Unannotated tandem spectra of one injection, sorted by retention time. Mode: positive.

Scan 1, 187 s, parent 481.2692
++++ (over 50%)	481.2628
++ (5 to 20%)	110.0712, 129.1030
+ (up to 5%)	70.0646, 84.0815, 86.0985, 88.0369, 120.0801, 130.0678, 138.0674, 141.1016, 156.0765, 158.0880, 159.0895, 185.0950, 185.1663, 187.0684, 213.0861, 256.1111, 285.2001, 348.1642, 479.2569

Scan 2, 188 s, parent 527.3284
++++ (over 50%)	187.1066, 200.1394
+++ (20 to 50%)	86.0967, 155.1165, 228.1350
++ (5 to 20%)	70.0645, 84.0811, 120.0805, 129.1020, 136.0764, 141.1016, 159.0932, 166.0835, 183.1114, 188.1098, 201.1430, 215.1426, 229.1371, 249.1199
+ (up to 5%)	156.1253, 199.1077, 248.1112

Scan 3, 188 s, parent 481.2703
++++ (over 50%)	110.0715, 129.1016
+++ (20 to 50%)	84.0796, 136.0734
++ (5 to 20%)	70.0655, 72.0812, 86.0950, 120.0784, 141.1018, 155.1185, 156.0758, 159.0924, 186.1271, 187.1062, 201.1230, 213.1603, 223.1566, 269.1583, 320.1742, 321.1737, 348.1693, 479.2631

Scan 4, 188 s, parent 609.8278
++++ (over 50%)	223.1559, 251.1492
+++ (20 to 50%)	156.0776, 219.1492
++ (5 to 20%)	110.0714, 169.0958, 173.1281, 197.1315, 228.1429, 229.1567, 230.0768, 245.1174, 247.1385, 252.1548, 361.1697, 362.1921, 423.2381, 476.2245, 484.7473, 607.3077, 608.2981, 609.8192

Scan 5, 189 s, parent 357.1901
++++ (over 50%)	201.1234
+++ (20 to 50%)	86.0958, 166.0866, 251.1506
++ (5 to 20%)	70.0658, 84.0439, 95.0594, 102.0545, 110.0697, 120.0793, 121.0835, 129.1033, 156.1025, 171.1127, 178.1351, 202.1260, 213.1247, 223.1582, 248.1339, 265.0531, 287.1494, 355.2050

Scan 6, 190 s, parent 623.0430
++++ (over 50%)	540.0065
+++ (20 to 50%)	477.9866, 558.0183
++ (5 to 20%)	331.9529, 351.9637, 393.9723, 413.9747, 415.9733, 455.9872, 457.9820, 475.9910, 541.0085
+ (up to 5%)	289.9447, 290.9271, 353.9531

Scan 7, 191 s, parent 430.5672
++++ (over 50%)	120.0811, 156.0768, 209.1030
+++ (20 to 50%)	110.0708, 169.0968, 322.1891, 423.2359
++ (5 to 20%)	70.0653, 74.0606, 86.0972, 102.0538, 141.1026, 166.0600, 181.1083, 192.0759, 210.1067, 255.1419, 263.1404, 298.1393, 323.1915, 326.1846, 376.1960

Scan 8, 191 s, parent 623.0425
++++ (over 50%)	540.0061
+++ (20 to 50%)	477.9908, 558.0172
++ (5 to 20%)	289.9435, 331.9519, 351.9561, 393.9725, 395.9676, 413.9766, 415.9718, 455.9873, 457.9861, 475.9924, 541.0067

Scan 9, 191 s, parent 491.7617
++++ (over 50%)	187.1090
+++ (20 to 50%)	223.1536, 251.1514
++ (5 to 20%)	86.0971, 102.0538, 110.0706, 120.0801, 129.1019, 136.0764, 171.1466, 188.1092, 213.1591, 215.1413, 229.1539, 245.0765, 253.1318, 261.0948, 281.1453, 283.1468, 288.1583, 298.1394, 445.2109

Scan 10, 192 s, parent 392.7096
++++ (over 50%)	120.0808, 166.0859, 209.1036, 322.1874
+++ (20 to 50%)	376.1969
++ (5 to 20%)	70.0654, 84.0437, 86.0961, 102.0551, 110.0709, 166.0623, 169.0972, 181.1088, 183.1506, 192.0777, 196.1251, 210.1049, 231.1127, 261.1323, 277.1187, 298.1396, 323.1911

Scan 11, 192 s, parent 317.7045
++++ (over 50%)	120.0804
+++ (20 to 50%)	84.0797
++ (5 to 20%)	86.0971, 121.0843, 129.1016, 141.1018, 149.0568, 166.0869, 167.1547, 183.1514, 209.0910, 210.1594, 228.1758, 270.1841, 271.2143
+ (up to 5%)	96.0795, 110.0711, 142.0304, 144.0779, 159.0885, 181.1291, 226.1227

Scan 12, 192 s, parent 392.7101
++++ (over 50%)	120.0810, 166.0862, 209.1032, 322.1881
++ (5 to 20%)	70.0655, 84.0442, 86.0967, 102.0548, 110.0704, 121.0841, 131.0483, 166.0613, 181.1070, 192.0788, 200.1394, 210.1071, 211.1460, 231.1112, 279.1462, 304.1770, 323.1945, 376.1949

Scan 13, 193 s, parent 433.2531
++++ (over 50%)	120.0804
+++ (20 to 50%)	110.0703, 116.0719, 143.1179
++ (5 to 20%)	70.0659, 72.0808, 84.0848, 86.0980, 103.0530, 121.0825, 129.1006, 132.0781, 141.1031, 156.0759, 159.0910, 169.0963, 170.0598, 171.1125, 181.1064, 209.1038, 263.1383, 264.1432

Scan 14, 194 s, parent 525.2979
++++ (over 50%)	187.1075, 209.1034
+++ (20 to 50%)	70.0650, 120.0811, 192.0773, 322.1858
++ (5 to 20%)	110.0712, 141.1024, 166.0629, 169.0962, 181.1077, 188.1106, 210.1053, 298.1385, 323.1894, 376.1976
+ (up to 5%)	121.0856, 129.1024, 237.1257, 304.1798, 417.2096, 445.2086

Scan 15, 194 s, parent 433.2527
++++ (over 50%)	120.0807
+++ (20 to 50%)	116.0695, 143.1178
++ (5 to 20%)	70.0653, 72.0817, 84.0801, 86.0973, 110.0684, 112.9907, 121.0841, 130.0837, 144.1206, 159.0933, 170.0603, 170.0963, 180.1057, 182.0815, 198.1291, 215.0916, 220.1087, 263.1406, 360.1681

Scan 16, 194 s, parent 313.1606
++++ (over 50%)	120.0808
+++ (20 to 50%)	132.9960
++ (5 to 20%)	84.0825, 86.0961, 103.0555, 107.0482, 110.0692, 111.0739, 121.0848, 151.0080, 152.0142, 169.0170, 187.0317, 197.0070, 199.0258, 202.0518, 229.0443, 250.0827, 267.1077
+ (up to 5%)	181.0271, 245.0945

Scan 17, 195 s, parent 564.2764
++++ (over 50%)	217.0821, 245.0767, 520.2771
+++ (20 to 50%)	226.1552, 328.1142, 346.1254, 355.1970, 521.2795
++ (5 to 20%)	102.0563, 120.0816, 129.1024, 166.0866, 181.0610, 199.0708, 237.1229, 265.1189, 277.1188, 423.2249, 491.1760, 509.1873, 555.2601, 555.7617

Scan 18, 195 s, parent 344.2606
++++ (over 50%)	86.0965
++ (5 to 20%)	72.0806, 87.0972, 128.1060, 173.1280, 185.1642, 199.1811
+ (up to 5%)	96.0824, 101.0681, 114.0905, 118.0883, 120.0787, 129.1040, 139.0390, 146.1176, 167.1185, 231.1729, 253.0648, 297.0801, 302.0655

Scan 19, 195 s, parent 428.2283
++++ (over 50%)	120.0812, 166.0856, 280.1412
+++ (20 to 50%)	110.0710, 136.0756, 267.1140, 393.2226
++ (5 to 20%)	86.0938, 102.0535, 209.1037, 222.0936, 223.1580, 229.1533, 231.1123, 235.1410, 251.1512, 262.1295, 277.1145, 281.1449, 365.2296, 394.2313, 426.1705

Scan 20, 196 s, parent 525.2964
++++ (over 50%)	187.1073
+++ (20 to 50%)	70.0655, 86.0965, 120.0806, 209.1037, 322.1859
++ (5 to 20%)	84.0810, 110.0700, 121.0825, 129.1026, 136.0772, 166.0614, 169.0968, 181.1060, 186.1272, 188.1124, 192.0791, 203.0863, 210.1056, 230.1537, 237.1221, 298.1420

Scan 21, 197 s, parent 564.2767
++++ (over 50%)	187.1074
+++ (20 to 50%)	217.0818, 245.0779, 280.1425, 393.2240, 520.2782
++ (5 to 20%)	70.0659, 86.0953, 120.0818, 129.1026, 188.1151, 226.1530, 227.1583, 237.1235, 288.1525, 328.1150, 346.1233, 355.1991, 365.2275, 423.2207, 491.1843, 521.2817

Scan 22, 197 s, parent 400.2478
++++ (over 50%)	120.0805, 143.1171
+++ (20 to 50%)	70.0651, 72.0806, 86.0959, 173.1300, 185.0928
++ (5 to 20%)	112.0863, 116.0709, 121.0833, 157.0985, 159.0885, 167.0825, 171.1154, 201.1238, 220.1529, 229.1546, 280.1669, 298.1811, 349.2234, 392.7439, 393.2497

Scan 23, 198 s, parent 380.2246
++++ (over 50%)	86.0965, 187.1440
+++ (20 to 50%)	74.0599, 101.0701, 120.0806, 142.1233
++ (5 to 20%)	84.0448, 87.0982, 98.0969, 110.0704, 126.0914, 126.1279, 143.1169, 166.0867, 188.1483
+ (up to 5%)	86.0602, 121.0861, 133.0637, 144.1194, 170.1396, 171.1149, 176.1100

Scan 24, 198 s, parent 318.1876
++++ (over 50%)	132.0808, 159.0915
+++ (20 to 50%)	130.0646, 142.0657, 144.0808, 170.0604
++ (5 to 20%)	110.0717, 115.0544, 117.0562, 133.0845, 143.0717, 160.0750, 160.0945
+ (up to 5%)	70.0663, 86.0969, 118.0622, 131.0679, 155.0678, 171.0636, 178.1387, 193.0966, 251.1515

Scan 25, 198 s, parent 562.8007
++++ (over 50%)	187.1079
+++ (20 to 50%)	280.1415, 393.2237
++ (5 to 20%)	120.0812, 133.0861, 177.1118, 185.1299, 188.1104, 217.0838, 266.1190, 394.2410, 456.2082, 482.2623, 546.2541, 547.3319, 560.3498
+ (up to 5%)	89.0590, 133.0636, 148.0605, 281.1444, 301.0712, 559.2692

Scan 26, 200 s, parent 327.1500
++++ (over 50%)	86.0976, 243.1176, 252.1226
+++ (20 to 50%)	70.0637, 114.0936, 201.1197, 214.1144, 228.1160, 237.1180, 271.1167, 280.1426, 292.1338, 296.1237, 323.1459
++ (5 to 20%)	120.0808, 129.1024, 206.0859, 222.0919, 230.0845, 283.0590, 315.1119, 324.1223

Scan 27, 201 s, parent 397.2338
++++ (over 50%)	173.1286
+++ (20 to 50%)	86.0960, 129.1028, 244.1291
++ (5 to 20%)	84.0805, 120.0802, 128.1084, 201.1260, 209.0927, 226.1206, 233.1673, 258.1631, 261.1604, 304.1647, 373.1850, 391.1962
+ (up to 5%)	174.1315, 245.1306, 275.1767, 295.1581, 374.1878, 392.2005

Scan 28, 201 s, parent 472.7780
++++ (over 50%)	86.0964, 183.1132, 242.1492, 243.1340, 339.1652, 428.2617
+++ (20 to 50%)	101.0705, 132.1024, 197.1275, 211.1081, 214.1535, 215.1377, 260.1599, 429.2608
++ (5 to 20%)	70.0652, 72.0810, 84.0450, 120.0793, 228.1340, 231.1154, 331.2141, 370.2110

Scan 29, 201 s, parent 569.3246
++++ (over 50%)	84.0811, 86.0966, 120.0792, 132.1000, 136.0801, 137.0230, 141.0523, 207.1342, 219.0811, 235.1084, 323.0649, 341.2225, 345.0736
+++ (20 to 50%)	130.1083, 169.0939, 210.0656, 245.1135, 327.1713, 413.2753, 429.1180, 435.0697, 567.2486

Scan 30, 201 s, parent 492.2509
++++ (over 50%)	379.1595
+++ (20 to 50%)	86.0962, 492.2460
++ (5 to 20%)	107.0511, 116.0702, 120.0804, 129.1002, 130.0624, 130.0881, 173.1277, 183.1176, 200.1421, 201.1221, 217.0806, 229.1590, 251.0961, 263.0988, 272.1552, 361.1461, 380.1650, 489.2344, 490.2168

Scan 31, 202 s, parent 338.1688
++++ (over 50%)	143.1172
+++ (20 to 50%)	86.0956, 120.0815, 166.0918, 338.1702
++ (5 to 20%)	132.1007, 137.0603, 196.1015, 255.9859, 336.0927

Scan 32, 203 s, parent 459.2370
++++ (over 50%)	110.0704, 120.0810, 136.0754, 237.1227
+++ (20 to 50%)	74.0598, 129.1022, 130.0864, 147.1127, 235.1192, 283.1454
++ (5 to 20%)	70.0651, 84.0798, 86.0963, 137.0788, 166.0623, 192.1031, 207.1266, 238.1271, 257.1401, 285.1389, 344.1562, 398.1843

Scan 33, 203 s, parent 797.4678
++++ (over 50%)	471.2574
+++ (20 to 50%)	472.2595
++ (5 to 20%)	186.1281, 212.1047, 214.1201, 260.1591, 325.1865, 473.2584, 538.2984, 584.3381, 634.3602, 651.3887, 652.3901
+ (up to 5%)	147.0771, 299.2011, 326.1911, 424.2593, 439.2337, 454.2277, 521.2750, 585.3443, 779.4287

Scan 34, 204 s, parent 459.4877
++++ (over 50%)	110.0715, 120.0809, 136.0755, 235.1183, 237.1232
+++ (20 to 50%)	86.0965, 129.1021, 227.1772, 238.1285, 283.1436
++ (5 to 20%)	70.0641, 84.0808, 101.0721, 130.0865, 147.1127, 166.0610, 201.1242, 207.1240, 229.1571, 246.1840, 257.1419, 285.1358

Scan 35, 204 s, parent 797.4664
++++ (over 50%)	471.2539
+++ (20 to 50%)	472.2574
++ (5 to 20%)	212.1028, 214.1186, 260.1609, 325.1852, 374.2018, 454.2276, 521.2730, 538.2969, 584.3491, 651.3833, 652.3876
+ (up to 5%)	172.1112, 263.1417, 424.2515, 473.2516, 510.3185, 519.2442, 531.2646, 623.3986, 634.3502

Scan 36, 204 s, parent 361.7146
++++ (over 50%)	129.1021, 173.1279
+++ (20 to 50%)	86.0960, 120.0804, 209.0919, 226.1186, 244.1282
++ (5 to 20%)	84.0807, 128.1067, 130.1052, 174.1318, 184.1077, 201.1224, 227.1010, 279.1705, 304.1685
+ (up to 5%)	87.0558, 87.1006, 121.0857, 227.1228, 231.1490, 294.1806

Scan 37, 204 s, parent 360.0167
++++ (over 50%)	129.1023, 173.1282
+++ (20 to 50%)	86.0965, 120.0804, 209.0920, 226.1184, 244.1296
++ (5 to 20%)	84.0806, 128.1068, 184.1081, 227.1036, 231.1504, 279.1706, 304.1644
+ (up to 5%)	87.0555, 121.0840, 130.1044, 174.1311, 186.1297, 201.1227, 258.1597, 275.1403

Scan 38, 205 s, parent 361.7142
++++ (over 50%)	129.1021, 173.1283
+++ (20 to 50%)	84.0807, 86.0961, 120.0806, 209.0919, 226.1188, 244.1284
++ (5 to 20%)	87.0547, 128.1066, 130.1062, 174.1325, 184.1093, 304.1660
+ (up to 5%)	132.1016, 139.0871, 201.1227, 210.0939, 227.1054, 231.1497, 258.1623, 279.1685

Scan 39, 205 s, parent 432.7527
++++ (over 50%)	86.0964, 129.1018, 131.0813, 173.1274, 216.1233, 244.1301
+++ (20 to 50%)	84.0806, 113.0691, 120.0799, 159.0767, 226.1181, 261.1599, 373.1906, 391.1974, 430.2436
++ (5 to 20%)	123.1172, 130.1037, 201.1249, 203.1414, 233.1636, 254.1520, 357.2123

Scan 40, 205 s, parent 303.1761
++++ (over 50%)	180.1018
+++ (20 to 50%)	120.0803, 121.0880, 124.0751, 138.0905
++ (5 to 20%)	79.0538, 81.0586, 96.0814, 106.0652, 136.0761, 137.1163, 162.0887
+ (up to 5%)	80.0493, 110.0759, 110.0989, 115.0533, 122.0871, 130.9308, 142.0654, 175.0389, 181.1072, 235.0289

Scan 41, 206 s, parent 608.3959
++++ (over 50%)	133.0851, 173.1303
+++ (20 to 50%)	89.0595, 120.0803, 136.0748, 159.0960, 201.1258, 215.1406, 226.1553, 237.1273, 286.1297, 303.0915, 322.1555
++ (5 to 20%)	129.1018, 173.1024, 245.0781, 283.1145, 343.1703, 346.6814, 443.1838, 458.2423, 600.9896

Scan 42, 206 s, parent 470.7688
++++ (over 50%)	120.0806
+++ (20 to 50%)	86.0963, 233.1640, 446.2597
++ (5 to 20%)	121.0846, 199.1080, 234.1668, 243.1346, 248.1595, 261.1594, 282.1472, 349.2104, 359.1942, 428.2479, 447.2652
+ (up to 5%)	70.0654, 129.1025, 147.1129, 171.1129, 215.1399, 231.1699, 300.1568

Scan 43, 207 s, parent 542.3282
++++ (over 50%)	229.1550
+++ (20 to 50%)	201.1227
++ (5 to 20%)	70.0653, 86.0962, 102.0557, 120.0800, 141.1030, 169.0989, 173.0939, 183.0747, 185.0950, 200.1394, 201.0888, 219.1345, 228.1355, 230.1563, 298.1396, 316.1852
+ (up to 5%)	129.1015, 132.1039, 180.0999, 286.1744

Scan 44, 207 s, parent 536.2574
++++ (over 50%)	237.1233
+++ (20 to 50%)	136.0769
++ (5 to 20%)	74.0596, 84.0437, 101.0723, 110.0713, 120.0803, 130.0502, 147.0763, 166.0624, 192.1026, 207.1258, 218.1110, 235.1174, 238.1260, 265.1181, 283.1455, 382.1833, 441.1978, 489.7220
+ (up to 5%)	432.1907, 499.2236

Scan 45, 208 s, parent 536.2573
++++ (over 50%)	237.1235
+++ (20 to 50%)	110.0708, 265.1206
++ (5 to 20%)	70.0651, 74.0592, 84.0445, 101.0715, 120.0811, 130.0506, 136.0755, 147.0769, 192.1037, 207.1223, 218.1131, 235.1181, 238.1279, 283.1458, 293.1134, 446.2072, 489.7250, 497.2119, 499.2314

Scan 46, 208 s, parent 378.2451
++++ (over 50%)	120.0805
+++ (20 to 50%)	86.0959
++ (5 to 20%)	72.0804, 103.0548, 121.0825, 172.1150, 185.1629, 219.1481
+ (up to 5%)	70.0653, 123.0899, 125.0613, 144.0867, 195.1184, 229.1573, 233.1634, 287.1376, 293.8966, 308.1938, 344.1305

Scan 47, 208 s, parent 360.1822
++++ (over 50%)	86.0965, 199.1805
+++ (20 to 50%)	120.0788, 245.1832
++ (5 to 20%)	72.0798, 132.1028, 166.0855, 173.1258, 200.1873, 209.0912, 222.1038, 227.1738, 240.0949, 251.1431, 266.9344, 314.1748, 320.1700

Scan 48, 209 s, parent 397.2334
++++ (over 50%)	129.1024
+++ (20 to 50%)	86.0961, 120.0813, 131.0809, 173.1277, 226.1181, 244.1291
++ (5 to 20%)	84.0807, 113.0704, 130.1055, 132.1015, 159.0758, 201.1237, 209.0922, 231.1494, 245.1313, 279.1675, 373.1855, 391.1978
+ (up to 5%)	316.1511, 357.2122, 363.2036

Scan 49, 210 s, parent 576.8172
++++ (over 50%)	286.1767
+++ (20 to 50%)	169.0962, 322.1884
++ (5 to 20%)	141.1022, 209.1048, 287.1783, 384.2000, 387.2258, 425.2139, 434.2246, 434.7210, 528.2484, 546.2525
+ (up to 5%)	70.0652, 120.0782, 187.1100, 215.1352, 286.1381, 420.7203, 425.7148, 483.2484, 529.2483

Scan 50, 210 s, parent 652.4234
++++ (over 50%)	129.1018, 133.0843
+++ (20 to 50%)	84.0805, 136.0768, 177.1111, 185.0917, 211.1537, 215.1431, 231.1186, 391.1933, 408.2223, 446.2380, 459.1144, 461.1900, 463.2457, 601.5098, 635.3715
++ (5 to 20%)	182.0766, 229.1534, 347.1371, 426.2324, 562.3148

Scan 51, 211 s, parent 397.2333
++++ (over 50%)	129.1024
+++ (20 to 50%)	84.0813, 86.0958, 120.0810, 131.0814, 173.1272, 226.1175, 244.1280
++ (5 to 20%)	113.0712, 130.1042, 136.0724, 159.0747, 160.0760, 201.1214, 209.0995, 227.1251, 248.1781, 258.1100, 258.1613, 279.1714, 357.2108, 391.1949

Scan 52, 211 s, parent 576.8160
++++ (over 50%)	286.1753
+++ (20 to 50%)	215.1379, 322.1891
++ (5 to 20%)	70.0659, 86.0979, 120.0805, 141.1027, 169.0959, 189.1212, 209.1046, 261.1561, 287.1785, 298.1737, 316.1931, 318.1810, 376.2007, 387.2178, 473.7456, 483.2617, 490.2767, 547.2606, 559.3431

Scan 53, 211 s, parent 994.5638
++++ (over 50%)	768.3757
+++ (20 to 50%)	769.3812
++ (5 to 20%)	671.3284, 770.3846
+ (up to 5%)	421.2854, 637.2844, 734.4136, 771.3893, 991.4457

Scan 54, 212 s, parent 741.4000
++++ (over 50%)	741.3893
+ (up to 5%)	86.0977, 116.0724, 120.0802, 136.0726, 155.0683, 156.0823, 159.0749, 184.0767, 203.1067, 228.1306, 229.1569, 237.1196, 413.2436, 439.2093, 459.2412, 510.1742, 552.3021, 588.3022, 619.3055, 648.2817, 679.2643

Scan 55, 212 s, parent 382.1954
++++ (over 50%)	382.1901
++ (5 to 20%)	120.0860, 180.1016, 181.0930, 201.1084, 241.1106, 253.1606, 283.1710, 337.0668, 357.1151, 375.1913, 379.6868, 380.2487
+ (up to 5%)	301.1376, 309.0628, 322.1588

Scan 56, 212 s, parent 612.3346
++++ (over 50%)	286.1771
+++ (20 to 50%)	280.1424
++ (5 to 20%)	70.0639, 84.0428, 120.0792, 141.1016, 169.0994, 187.1081, 189.1204, 209.1034, 240.1687, 287.1777, 301.1935, 388.2287, 393.2266, 449.7617, 463.2365, 470.1327, 496.2579, 553.7933, 554.2847, 609.2897

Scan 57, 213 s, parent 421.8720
++++ (over 50%)	180.1018, 303.1682
++ (5 to 20%)	86.0963, 110.0712, 120.0803, 124.0759, 137.0779, 143.1158, 156.0757, 166.0617, 180.0722, 181.1046, 208.0987, 235.1222, 237.1216, 242.1033, 244.1278, 295.1612, 299.1446, 378.0689, 419.2327, 420.1756

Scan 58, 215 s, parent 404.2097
++++ (over 50%)	86.0959, 129.1029, 173.1285
+++ (20 to 50%)	120.0807, 244.1254
++ (5 to 20%)	70.0634, 84.0805, 101.0688, 110.0707, 174.1292, 202.0853, 226.1206, 233.1608, 237.1268, 256.1796, 284.1237, 303.1415, 304.1644, 363.2109, 373.1950, 391.2009, 401.1931

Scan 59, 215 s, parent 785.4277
++++ (over 50%)	86.0953, 263.1007, 290.1432
+++ (20 to 50%)	89.0591, 470.9922, 487.4577, 531.0308, 569.3488, 702.1452, 753.1584

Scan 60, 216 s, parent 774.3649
++++ (over 50%)	388.1015, 501.1833, 572.2191
+++ (20 to 50%)	86.0960, 231.0605, 473.1900
++ (5 to 20%)	132.1052, 155.0680, 158.0437, 185.1286, 201.1271, 203.1406, 273.0728, 324.0825, 360.1072, 370.0900, 389.1043, 455.1760, 474.1830, 502.1789, 573.2226, 643.2566

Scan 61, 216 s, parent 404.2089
++++ (over 50%)	86.0964, 173.1290, 328.1383, 330.1320, 401.6945
+++ (20 to 50%)	84.0790, 89.0611, 129.1024, 130.0551, 133.0867, 156.0788, 185.0610, 201.1179, 226.1212, 231.0591, 279.1338, 305.1261, 312.1210, 321.0917, 346.1805, 350.1130, 401.1894

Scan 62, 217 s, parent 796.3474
++++ (over 50%)	116.0719, 298.1016, 419.2188, 639.2972, 640.2782, 640.3130, 683.2465
+++ (20 to 50%)	215.1396, 301.1483, 331.1403, 405.1335, 410.0707, 483.1730, 591.4189, 680.1936, 792.4188

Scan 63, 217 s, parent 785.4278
++++ (over 50%)	215.1382, 301.1565, 388.1115, 407.1816, 444.2352, 476.2511, 483.8307, 694.3394, 782.3912

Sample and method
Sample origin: Homo sapiens
Instrument: maXis
Preparation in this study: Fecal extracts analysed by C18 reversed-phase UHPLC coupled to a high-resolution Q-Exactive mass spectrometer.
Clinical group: Crohn's disease
Material: feces
Data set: IBD Severity Part 2 Human Samples
